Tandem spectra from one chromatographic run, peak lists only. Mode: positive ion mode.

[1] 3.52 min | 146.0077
above 20% of base peak: 74.0122,86.9940,95.0087,96.0002,116.0058,117.0716
5-20%: 71.9497,79.0221,86.0009,88.9689,88.9918,99.0043,109.9755,116.0597,116.9944,118.9045,121.9217,134.9172,135.9292,136.9379,138.9554

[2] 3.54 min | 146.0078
above 20% of base peak: 78.9918,80.0088,86.9914,95.0097,95.9993,102.9529,104.0134,136.9186
5-20%: 72.9329,86.9783,90.9106,90.9538,94.9765,95.0661,97.0025,100.9432,104.9594,116.9069,134.9049,138.9530,142.9405

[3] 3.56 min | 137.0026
above 20% of base peak: 77.9863,86.9920,95.0087,95.9988,104.0142
5-20%: 86.0019,86.9678,87.9971,88.9110,97.0016,105.9425,108.0014,116.0064
below 5%: 74.0120,78.0109,79.0194,85.9666,91.0753,91.9374,99.0067,102.9531,103.9108

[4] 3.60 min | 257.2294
above 20% of base peak: 79.0527,81.0685,91.0541,93.0694,95.0855,105.0701,107.0857,119.0874,133.1002,145.1017,147.1175,149.1335,159.1173,161.1346,175.1479,187.1485,201.1646,257.2263
5-20%: 109.1013,131.0851,134.9580,135.1202

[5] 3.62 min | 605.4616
above 20% of base peak: 93.0706,95.0845,119.0844,121.1000,131.0872,133.1021,147.1171,161.1339,205.1220,220.1005,257.2275,258.2300,303.2338,431.2568,489.4832
5-20%: 93.0437,137.0979,143.0714,155.0934,159.0775,161.0972,449.2506

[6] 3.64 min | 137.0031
above 20% of base peak: 86.9919,95.0089,95.9985,104.0149
5-20%: 77.9872,86.0027,87.9932,97.0044,125.0123
below 5%: 71.0074,77.0015,78.0146,79.0235,83.0173,87.9261,88.0488,89.9983,99.0025,100.9913,107.9914,108.0143,116.0074

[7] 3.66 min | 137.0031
above 20% of base peak: 77.9850,86.0023,86.9927,95.0093,95.9982,104.0151
5-20%: 97.0009,99.0051,100.9824,116.0066,125.0122
below 5%: 87.9810,93.0161,97.9912,100.0036,108.9896,117.0035,120.9625

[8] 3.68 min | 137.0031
above 20% of base peak: 86.0026,86.9920,95.0098,95.9991,104.0146
5-20%: 77.9868,80.0127,99.0053,109.0077,116.0087,125.0118
below 5%: 74.0128,76.9853,79.0248,88.9976,96.9973,97.0081,97.9781,101.9932,102.9514,107.0176,123.1261

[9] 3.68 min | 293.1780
above 20% of base peak: 105.0723,137.0613,148.0534,149.0599,154.9780,161.0610,163.0783,175.0774,177.0558,177.0920,178.0627,179.0715,191.0730,191.1085,257.1527,275.1646
5-20%: 107.0820,147.0783,163.0373,190.9590,247.1709,293.1793

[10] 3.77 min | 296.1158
above 20% of base peak: 119.0865,133.1058,134.9769,145.1026,152.9902,192.0341,205.0382,227.1035
5-20%: 86.0070,91.0538,105.0667,130.0797,131.0838,146.1082,147.1173,174.0190,176.9845,218.0987,246.0763,247.0950,261.1054,265.0987

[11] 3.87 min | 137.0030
above 20% of base peak: 86.0022,86.9916,95.0094,95.9978,104.0151
5-20%: 77.9883,87.9967,116.0057,125.0117
below 5%: 71.0076,78.9776,78.9916,86.8798,87.9306,90.0998,97.0060,102.9502,105.0036,110.0943,118.9936,120.9695,127.0079

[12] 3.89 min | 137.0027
above 20% of base peak: 77.9873,86.0001,86.9916,95.0091,95.9974,104.0153
5-20%: 70.9787,87.9912,95.9543,97.0063,99.0103,102.9502
below 5%: 76.9968,86.9491,96.0883,96.9290,97.1193,97.9211,116.0080,117.0068,120.9792,125.0130

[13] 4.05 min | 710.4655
above 20% of base peak: 287.2012,315.1974,347.2212
5-20%: 109.1020,121.1016,135.1148,139.0759,169.1278,179.1057,191.1095,205.1249,231.1323,288.2044,297.1810,348.2197,366.1935
below 5%: 133.1015,147.1189,217.1207,245.1524,364.2612,365.1422

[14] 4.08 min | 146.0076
above 20% of base peak: 70.9560,76.9972,85.9850,86.0008,86.9745,86.9931,95.0097,104.0139,116.9971,123.9891
5-20%: 96.0110,101.9962,116.0072,117.9270,120.0027,126.9680,131.0603,138.9357

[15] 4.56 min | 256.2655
above 20% of base peak: 256.2636
5-20%: 79.0208,95.0832,102.0942,107.0845,117.0660,132.0582,133.9595,134.9599,136.9430,137.9268,139.9198,145.1032,145.9783,153.1295,178.9482,189.9940,192.9315,193.8789,202.8819,236.8692
below 5%: 187.0977

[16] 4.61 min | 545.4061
above 20% of base peak: 545.4041
below 5%: 83.0859,110.1010,119.0884,131.0837,134.9567,145.1021,159.1135,165.1703,191.1785,202.1705,217.1987,275.1585,291.8620,298.2188,349.1810,449.4751,475.4366,528.4659,528.4899,529.4816,531.0693

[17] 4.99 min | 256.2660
above 20% of base peak: 256.2630
5-20%: 105.9477,115.9671,118.9779,155.9542,185.1319,222.8969,242.1082
below 5%: 79.0171,133.9700,137.9607,146.9616,148.0217,149.9438,178.9186,178.9463,183.1138,184.0701,212.8903,228.8851

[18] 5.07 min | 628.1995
above 20% of base peak: 73.0452,91.0568,223.0650,225.0445,285.0111,299.0618,355.0693,356.0683,371.1038
5-20%: 167.0551,226.0436,227.0292,267.0032,281.0515,283.0331,286.0085,297.0815,300.0653,359.0281,372.1013,429.0905,445.1151

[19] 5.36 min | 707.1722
above 20% of base peak: 707.1730
below 5%: 91.0578,92.0569,165.0963,200.0216,225.0540,226.0464,227.0375,287.0202,299.0651,302.0575,357.0629,361.0229,363.0171,371.1519,373.0995,431.0986,449.1203,671.1688,705.5092

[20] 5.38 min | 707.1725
above 20% of base peak: 707.1732
below 5%: 134.0740,151.1525,163.0788,184.8968,190.8999,225.9353,234.0249,286.9975,300.0641,361.0283,368.9973,369.7955,371.0069,371.1611,372.1171,402.8188,420.2325,427.0134,501.3492,583.2850,655.1780

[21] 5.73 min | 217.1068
above 20% of base peak: 217.1051
5-20%: 91.0518,94.9031,194.9117

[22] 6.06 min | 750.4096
above 20% of base peak: 709.3815,710.3899,711.3818
5-20%: 693.3506,695.3483
below 5%: 331.1466,387.2152,653.3180,694.3557,709.2457,712.3792

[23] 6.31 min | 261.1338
above 20% of base peak: 261.1311
5-20%: 92.9462,155.0632,170.9963,175.0720,178.1216,194.0107
below 5%: 79.0206,110.9613,135.0440,137.0812,139.0713,148.0874,163.0628,164.1114,165.0929,179.1106,188.0831,189.0022,191.0023,220.8790,228.0689

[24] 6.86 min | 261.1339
above 20% of base peak: 116.9709,152.9911,170.9959,189.0035,194.0130,210.8924
5-20%: 104.9078,105.0326,105.0709,108.0553,110.0676,122.9420,131.0499,146.0774,152.0688,164.1115,166.9523,180.9766,222.8832

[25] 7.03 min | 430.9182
above 20% of base peak: 90.9775,158.9650,226.9529
5-20%: 204.9852,226.9194,363.2095
below 5%: 91.9765,135.0756,159.9672,163.0007,193.9852,221.1128,242.9668,248.9033,250.9027,256.0256,277.1049,280.0764,295.0934,295.1219,365.0186,372.9914

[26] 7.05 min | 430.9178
above 20% of base peak: 90.9762,158.9645,226.9531
5-20%: 82.9445,108.9854,158.9044,175.0787,181.0506,295.0858,319.0651,363.2917
below 5%: 150.0919,160.0352,177.0535,244.0851,291.0837,294.9472,337.0646,362.1688,363.0042,407.9547

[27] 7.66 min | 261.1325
above 20% of base peak: 261.1318
5-20%: 128.0662,145.0640,149.0604,189.0964
below 5%: 93.9513,105.0470,106.0654,108.0469,119.0623,119.0863,121.0607,147.0783,161.0982,162.0937,176.0060,194.0136,199.1523,199.8104,210.8892,238.8842

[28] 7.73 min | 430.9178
above 20% of base peak: 90.9767,158.9655,226.9523
below 5%: 227.9607

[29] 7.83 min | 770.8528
above 20% of base peak: 90.9765,158.9652,226.9526,362.9261,430.9114
5-20%: 294.9395,498.9011
below 5%: 140.0712,159.9685,227.9570,228.9619,566.8888

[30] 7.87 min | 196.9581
above 20% of base peak: 90.9484,101.9510,130.9375,134.9560,150.9511,152.9656
5-20%: 70.9324,71.9289,86.9443,88.9668,96.0831,97.0062,110.9604,117.9544,132.9603,133.9132,139.9226,154.9275,154.9482,180.9855,187.0103,191.9753

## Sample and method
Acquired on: Maxis II HD Bruker q-TOF
Preparation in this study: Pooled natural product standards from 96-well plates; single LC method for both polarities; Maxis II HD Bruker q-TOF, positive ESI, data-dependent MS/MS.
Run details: run type: standard
Dataset: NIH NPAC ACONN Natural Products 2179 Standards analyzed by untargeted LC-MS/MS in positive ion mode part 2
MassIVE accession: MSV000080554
